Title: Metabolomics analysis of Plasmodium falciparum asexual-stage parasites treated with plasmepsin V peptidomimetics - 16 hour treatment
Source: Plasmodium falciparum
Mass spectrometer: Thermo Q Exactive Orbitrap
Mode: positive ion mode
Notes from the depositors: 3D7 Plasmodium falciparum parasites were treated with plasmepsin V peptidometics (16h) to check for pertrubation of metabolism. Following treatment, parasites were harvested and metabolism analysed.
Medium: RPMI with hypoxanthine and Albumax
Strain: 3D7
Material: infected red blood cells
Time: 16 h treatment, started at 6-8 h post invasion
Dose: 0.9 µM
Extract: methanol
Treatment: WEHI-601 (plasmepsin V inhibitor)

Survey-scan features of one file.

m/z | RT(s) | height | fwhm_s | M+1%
85.064 | 1060 | 4.4e4 | 279 | -
462.849 | 1061 | 3.5e4 | 10 | -
294.855 | 1062 | 4.4e4 | 23 | -
234.869 | 1063 | 4.7e4 | 23 | -
132.065 | 1063 | 3.7e4 | 6 | -
130.966 | 1064 | 3.3e4 | 5 | -
277.730 | 1065 | 3.5e4 | 4 | -
262.139 | 1066 | 7.9e4 | 17 | 12
158.922 | 1066 | 7.2e4 | 40 | -
112.931 | 1066 | 4.7e4 | 11 | -
97.991 | 1067 | 1.1e5 | 12 | -
453.409 | 1067 | 6.3e4 | 10 | -
227.199 | 1067 | 5.5e4 | 20 | -
214.879 | 1068 | 4.4e4 | 33 | -
287.027 | 1068 | 4.1e4 | 10 | -
195.968 | 1068 | 3.7e4 | 11 | -
249.071 | 1069 | 6.2e4 | 9 | -
173.081 | 1071 | 5.4e4 | 87 | -
290.145 | 1071 | 3.7e4 | 10 | -
332.257 | 1074 | 3.7e4 | 9 | -
144.927 | 1075 | 4.1e4 | 32 | -
590.089 | 1076 | 3.5e4 | 9 | -
340.330 | 1077 | 5.7e4 | 10 | -
217.950 | 1077 | 3.8e4 | 10 | -
227.213 | 1077 | 3.5e4 | 10 | -
453.257 | 1077 | 3.4e4 | 7 | -
212.129 | 1077 | 3.3e4 | 10 | -
167.034 | 1078 | 1.3e5 | 240 | -
177.957 | 1078 | 6.3e4 | 40 | -
148.039 | 1078 | 6.1e4 | 14 | -
302.565 | 1078 | 5.5e4 | 11 | -
227.218 | 1078 | 4.0e4 | 9 | -
180.904 | 1080 | 4.3e4 | 27 | -
218.984 | 1082 | 7.4e4 | 38 | -
178.903 | 1082 | 5.6e4 | 39 | -
142.948 | 1082 | 4.1e4 | 28 | -
340.192 | 1084 | 5.3e4 | 11 | -
212.116 | 1084 | 4.1e4 | 36 | -
453.239 | 1084 | 3.5e4 | 7 | -
682.517 | 1084 | 3.4e4 | 18 | -
